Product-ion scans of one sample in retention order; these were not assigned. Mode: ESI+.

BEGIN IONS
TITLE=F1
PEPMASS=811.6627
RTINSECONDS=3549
184.0386 48
627.7277 3
628.6188 16
751.6090 12
752.6277 100
793.6969 10
END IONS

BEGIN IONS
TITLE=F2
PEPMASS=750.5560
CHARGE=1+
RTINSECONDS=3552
98.0372 5
105.0101 5
106.8855 6
109.1002 6
129.0269 5
184.0726 100
185.0759 22
186.0775 22
213.2235 6
235.7352 6
314.8117 5
359.2550 7
361.2726 13
387.2872 35
410.3189 18
419.9009 5
483.8509 5
595.0685 6
607.3997 7
609.5612 15
697.3469 10
706.6190 6
718.2505 6
END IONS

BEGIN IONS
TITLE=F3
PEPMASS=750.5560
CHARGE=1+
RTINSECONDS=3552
184.0893 25
185.1351 7
187.1238 2
359.3679 4
361.3787 13
364.4208 71
366.4406 3
387.4067 22
390.3032 62
390.9471 4
392.3672 43
410.4070 5
438.3756 3
442.4597 5
517.4910 2
606.8000 6
607.6898 35
608.7097 19
609.7360 100
610.5766 4
625.6912 2
626.7182 16
661.8894 3
663.5690 28
673.7289 3
674.9312 3
690.7290 6
691.5518 4
692.8634 7
707.6882 13
714.6759 2
718.8062 12
732.1145 8
732.8300 32
733.6558 4
END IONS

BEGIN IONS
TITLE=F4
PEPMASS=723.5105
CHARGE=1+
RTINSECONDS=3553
109.1006 8
133.0847 8
146.9816 53
184.0729 100
185.0761 31
186.0775 28
335.9902 7
336.7448 7
386.7665 7
473.5635 8
496.2616 8
529.5098 10
550.5981 8
551.3143 9
552.3302 14
577.5129 20
607.3773 8
608.3845 11
611.4253 13
667.4818 29
END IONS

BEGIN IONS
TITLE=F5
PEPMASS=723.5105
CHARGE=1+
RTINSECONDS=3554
184.0876 31
185.0934 9
186.1641 5
364.4096 2
451.4597 5
455.5048 2
465.5329 2
467.4610 3
525.6012 2
529.6589 8
540.5688 3
551.4426 5
577.6344 5
598.8450 6
599.6741 28
607.5535 3
608.5910 6
611.6036 2
625.6910 6
661.5544 2
663.4790 49
664.5659 100
665.6470 9
666.7482 2
667.6931 32
678.8717 2
679.6116 3
690.9966 2
691.7090 9
693.6604 3
704.7727 19
705.7776 54
706.7297 32
END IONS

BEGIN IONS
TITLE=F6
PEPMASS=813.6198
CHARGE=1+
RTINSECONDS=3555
184.0602 100
185.0293 16
186.0800 3
208.0093 2
606.7053 4
627.9904 4
628.6260 19
630.6793 4
715.7307 2
726.6560 4
753.6650 6
754.6584 33
795.8883 14
END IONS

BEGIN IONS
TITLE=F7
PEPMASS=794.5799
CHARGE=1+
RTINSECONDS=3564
184.0997 32
526.5332 3
614.6862 4
639.7658 3
653.6783 100
654.4827 3
735.6554 32
751.6604 16
776.7657 7
777.8519 2
END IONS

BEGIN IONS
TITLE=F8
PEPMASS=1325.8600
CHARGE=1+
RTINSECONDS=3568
505.1055 23
646.6238 16
675.2653 17
697.5169 15
762.5737 30
773.4967 22
788.8051 83
791.7220 31
847.8669 26
880.6237 19
966.1638 39
984.1012 25
990.3993 15
994.0903 15
1015.6385 17
1024.9224 17
1068.9651 22
1069.9500 47
1074.9467 23
1089.0623 19
1104.8702 22
1123.9767 16
1125.8955 15
1141.3164 16
1149.9987 17
1185.4614 30
1207.2521 20
1227.2452 19
1237.2675 27
1255.3613 59
1260.0303 17
1266.2423 28
1276.0059 35
1280.1600 32
1294.0380 32
1308.0078 100
END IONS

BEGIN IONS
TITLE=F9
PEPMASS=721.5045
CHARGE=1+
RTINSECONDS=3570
184.1064 40
185.1608 9
227.2153 2
239.3023 3
353.3878 4
371.1278 17
372.1574 8
451.5306 5
452.5111 2
466.3953 2
483.5200 3
512.6072 2
538.7408 2
551.7292 4
575.6967 3
580.7410 3
607.4716 4
646.7235 3
661.3500 2
663.5522 100
664.6774 6
676.6796 4
677.5641 4
690.6890 3
703.9149 8
704.8298 14
705.6361 26
END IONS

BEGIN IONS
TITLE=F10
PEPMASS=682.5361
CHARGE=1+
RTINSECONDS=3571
197.0222 11
214.9943 20
216.1296 8
283.3365 9
311.3185 26
327.1806 33
328.1521 28
361.2495 13
395.4024 8
396.4073 13
398.4342 5
409.2960 11
439.1524 60
440.2666 60
502.6078 9
537.6401 5
538.5769 5
550.6571 11
551.6099 35
552.4816 70
569.7827 8
570.5780 19
619.5379 5
622.7046 18
623.7195 12
624.6577 23
625.7396 6
626.6259 6
646.7408 16
647.6547 10
649.7054 5
650.7000 12
655.7757 7
664.0244 30
664.7849 100
665.7704 24
END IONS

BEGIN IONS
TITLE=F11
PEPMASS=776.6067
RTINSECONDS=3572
184.0624 75
185.0563 7
294.3278 2
385.3116 34
390.3372 5
392.3233 100
591.6324 18
635.6382 5
652.6681 3
732.6464 3
733.6094 23
757.9989 3
758.6865 20
END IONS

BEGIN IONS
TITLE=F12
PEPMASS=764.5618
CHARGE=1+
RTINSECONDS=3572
124.9994 6
184.0727 100
185.0763 25
186.0770 11
262.2520 5
764.5517 3
END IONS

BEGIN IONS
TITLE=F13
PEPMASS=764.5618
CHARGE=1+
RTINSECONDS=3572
184.0735 100
185.0311 27
186.0292 11
262.3145 9
365.4272 9
378.3336 11
387.4084 6
579.7205 12
584.6837 19
586.8220 2
602.7843 5
623.5912 14
639.6798 2
640.7238 3
663.6278 2
721.6033 4
745.9335 4
746.7598 8
END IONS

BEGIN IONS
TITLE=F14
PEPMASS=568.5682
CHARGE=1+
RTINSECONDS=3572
95.0854 4
97.1011 2
109.1009 3
266.2837 23
267.2676 3
268.2715 2
284.2943 61
296.3303 5
297.3340 2
300.3252 9
302.3048 9
311.3130 2
312.3254 4
532.5428 7
549.5801 3
550.5535 100
END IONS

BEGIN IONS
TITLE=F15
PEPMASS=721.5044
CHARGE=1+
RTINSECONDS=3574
166.2101 3
184.0266 100
185.0375 6
353.3647 3
371.1410 31
465.4341 2
519.2490 3
537.6590 2
578.9003 2
579.6426 12
580.6461 24
647.8750 3
661.3688 4
663.6803 6
673.6943 2
702.7449 5
703.8097 16
704.5635 6
710.6243 4
END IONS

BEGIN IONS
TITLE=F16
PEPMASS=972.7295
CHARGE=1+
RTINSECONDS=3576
95.0857 13
106.8854 10
112.8632 8
117.8630 9
121.9432 10
139.9777 8
184.0726 97
193.2275 10
227.2014 9
230.8017 12
252.2670 14
264.2675 100
282.2779 23
361.7798 9
410.9882 10
495.2395 14
537.4108 10
592.1415 15
825.2799 8
890.2542 9
END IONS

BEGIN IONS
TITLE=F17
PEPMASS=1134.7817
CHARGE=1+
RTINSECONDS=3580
232.2214 10
309.3824 36
466.3283 5
498.7816 11
507.4833 27
532.4443 6
548.4726 8
567.7308 9
574.4615 9
627.8009 5
628.8824 6
694.6276 6
767.9025 9
784.5372 7
805.8783 7
806.8846 9
809.8564 5
810.8129 13
824.8425 5
833.3235 8
850.5470 5
894.7324 8
934.0509 8
942.9015 6
972.0985 7
972.9248 100
973.7964 12
1059.0848 5
1061.0168 8
1062.9271 9
1070.8344 5
1075.3567 10
1105.0367 30
1117.1405 36
1118.0277 10
1125.7424 14
END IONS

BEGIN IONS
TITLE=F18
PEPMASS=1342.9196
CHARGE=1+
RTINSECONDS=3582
410.3060 14
453.4354 28
557.3199 15
705.7287 26
707.3279 14
718.6241 27
732.6313 37
764.4345 35
774.8000 27
809.0876 20
819.8969 26
854.6820 25
869.6797 32
918.9935 32
919.8584 25
948.6996 22
1058.8021 30
1132.1481 24
1143.1260 15
1172.9637 25
1185.1313 20
1200.8672 19
1211.2676 40
1219.8250 17
1229.0741 27
1278.5105 35
1283.7760 48
1284.3959 19
1286.2249 21
1295.2382 20
1298.2994 15
1307.1890 18
1308.1736 46
1324.7711 100
1325.6486 89
1326.3032 29
END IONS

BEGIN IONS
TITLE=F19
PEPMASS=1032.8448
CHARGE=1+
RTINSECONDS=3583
100.1029 5
106.8807 5
133.0850 10
141.9510 5
154.8482 5
184.0724 9
219.8057 5
238.1370 6
281.2470 43
309.2779 100
379.1774 5
442.2986 5
504.9974 6
653.5953 5
700.0289 5
781.3246 6
850.1821 6
936.5874 6
1032.8506 11
END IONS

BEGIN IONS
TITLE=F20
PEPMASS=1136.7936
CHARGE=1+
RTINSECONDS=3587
417.5040 13
447.3792 20
485.3355 44
486.4728 14
497.3705 18
498.5304 15
501.7244 13
502.4719 11
510.3110 32
534.4286 12
596.5046 17
608.7351 16
628.0646 17
632.8316 12
653.6923 15
700.6536 25
710.8501 11
741.6919 11
767.8640 17
807.0226 13
841.7070 12
849.2047 14
937.1309 19
951.9821 17
956.9277 31
974.0017 13
975.0319 55
976.6364 14
1076.5002 30
1083.5120 14
1101.5554 14
1104.9709 14
1118.8851 100
1119.8423 41
1120.7690 26
1121.5472 16
END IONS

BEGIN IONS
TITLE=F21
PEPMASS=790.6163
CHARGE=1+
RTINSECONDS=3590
184.0615 58
185.0461 20
186.0427 7
605.6049 100
606.3706 2
649.4579 2
747.6700 3
END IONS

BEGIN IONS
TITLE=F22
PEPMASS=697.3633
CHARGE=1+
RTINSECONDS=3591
305.2844 17
311.2626 3
323.3252 100
339.9933 27
566.6952 9
580.6876 3
599.6461 4
638.6534 3
641.6455 4
665.7279 2
678.6437 12
680.1615 89
END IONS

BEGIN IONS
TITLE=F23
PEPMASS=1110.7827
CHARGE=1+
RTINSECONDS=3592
253.9954 13
358.3400 8
385.1792 14
474.4023 9
476.5678 11
506.4783 8
518.5922 10
532.5340 13
535.4327 10
542.6315 22
600.5916 10
605.6953 14
636.5919 7
702.9456 8
765.9010 10
818.9568 10
825.0334 10
825.9255 9
828.7006 7
843.8745 10
917.6849 12
926.8676 8
957.2067 14
959.0272 12
971.0035 10
978.8904 13
989.3711 9
990.5422 12
994.9688 16
1026.7991 8
1035.0587 14
1039.0344 8
1050.9979 13
1052.2736 15
1093.0490 100
1093.9320 17
END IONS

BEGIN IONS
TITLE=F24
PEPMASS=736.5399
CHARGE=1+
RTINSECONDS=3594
184.0545 72
185.0474 17
186.1160 6
294.3514 8
295.3461 5
305.2843 3
307.2618 4
361.3335 2
378.3973 3
551.6506 9
568.6928 2
594.6837 2
595.7269 12
606.5902 2
607.5558 8
612.7463 31
613.6098 3
660.1139 2
663.5378 100
675.8354 4
676.8525 8
677.7321 5
678.7505 4
700.7465 5
701.6558 15
704.7786 7
717.7766 11
718.7659 25
719.6904 15
END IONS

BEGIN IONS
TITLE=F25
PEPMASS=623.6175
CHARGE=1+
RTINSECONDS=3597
282.2713 2
300.3135 4
339.3194 4
341.4145 2
565.5987 100
566.6324 4
567.4139 15
587.7294 2
591.6222 5
604.6650 6
605.6051 28
606.6494 11
614.9724 3
END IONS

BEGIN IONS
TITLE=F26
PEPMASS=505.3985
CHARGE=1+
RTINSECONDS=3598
109.0575 3
127.0763 2
137.1611 6
139.1086 2
151.0921 6
165.1324 7
169.1696 3
179.1532 4
191.2342 2
193.1291 5
207.2587 4
225.2286 3
253.2777 3
281.2863 8
282.1510 2
283.1648 5
295.3647 5
309.3633 3
347.4270 3
393.4323 3
406.9301 3
417.3521 5
418.3784 2
445.4774 5
446.4730 3
447.4966 5
449.6700 6
459.5404 7
463.5069 4
469.5315 9
473.5700 5
477.5642 3
486.7813 4
487.5580 100
488.5623 11
497.0537 4
END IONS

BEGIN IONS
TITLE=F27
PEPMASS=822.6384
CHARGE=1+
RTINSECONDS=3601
184.0354 64
639.6239 4
681.6481 100
762.9729 9
763.6605 49
804.8013 6
805.8550 2
END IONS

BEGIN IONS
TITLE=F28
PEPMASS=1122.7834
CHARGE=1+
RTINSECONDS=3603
283.2823 77
310.2058 18
311.3356 44
337.2100 23
339.4225 83
464.3923 24
495.4527 22
496.3780 54
517.3104 84
533.8770 18
538.4365 19
574.7844 18
588.8683 20
593.6782 18
606.5383 24
674.8567 27
705.7762 28
785.9562 20
788.9481 23
803.7035 18
818.7510 20
824.8711 28
826.9165 30
843.4210 22
855.6272 20
866.8027 31
870.6497 25
896.8733 18
916.8983 21
958.7495 19
1065.1512 29
1087.0931 62
1092.7684 45
1104.9355 100
1105.9873 67
1107.8553 33
END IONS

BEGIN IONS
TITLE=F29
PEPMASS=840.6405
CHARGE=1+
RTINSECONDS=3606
184.0671 87
185.0700 4
654.7633 3
655.6935 100
742.8247 2
780.8219 3
781.6887 14
782.7559 5
793.7507 5
822.1692 3
822.8552 9
824.0067 2
END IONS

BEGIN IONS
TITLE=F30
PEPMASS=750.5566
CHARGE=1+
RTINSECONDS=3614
184.1205 21
185.1763 6
186.2410 5
283.3523 3
359.3854 8
361.4175 20
364.3205 100
365.4244 5
386.3232 4
387.4257 40
390.4033 77
391.2772 5
392.4172 36
551.6498 3
565.6707 11
568.3762 3
607.6783 6
608.7231 4
609.6555 41
620.7222 3
625.6267 5
626.7249 13
649.7629 5
663.6482 26
680.1345 3
690.0400 5
690.8247 10
692.6526 6
694.5476 4
704.8008 4
705.6329 4
707.7290 12
718.7075 5
731.6517 5
732.7249 67
733.7404 7
END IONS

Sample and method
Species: Homo sapiens
Mass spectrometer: LTQ Orbitrap Velos
Method: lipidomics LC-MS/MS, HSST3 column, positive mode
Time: 0 h
Material: primary lung fibroblasts
Treatment: icMERS-CoV infection
Title: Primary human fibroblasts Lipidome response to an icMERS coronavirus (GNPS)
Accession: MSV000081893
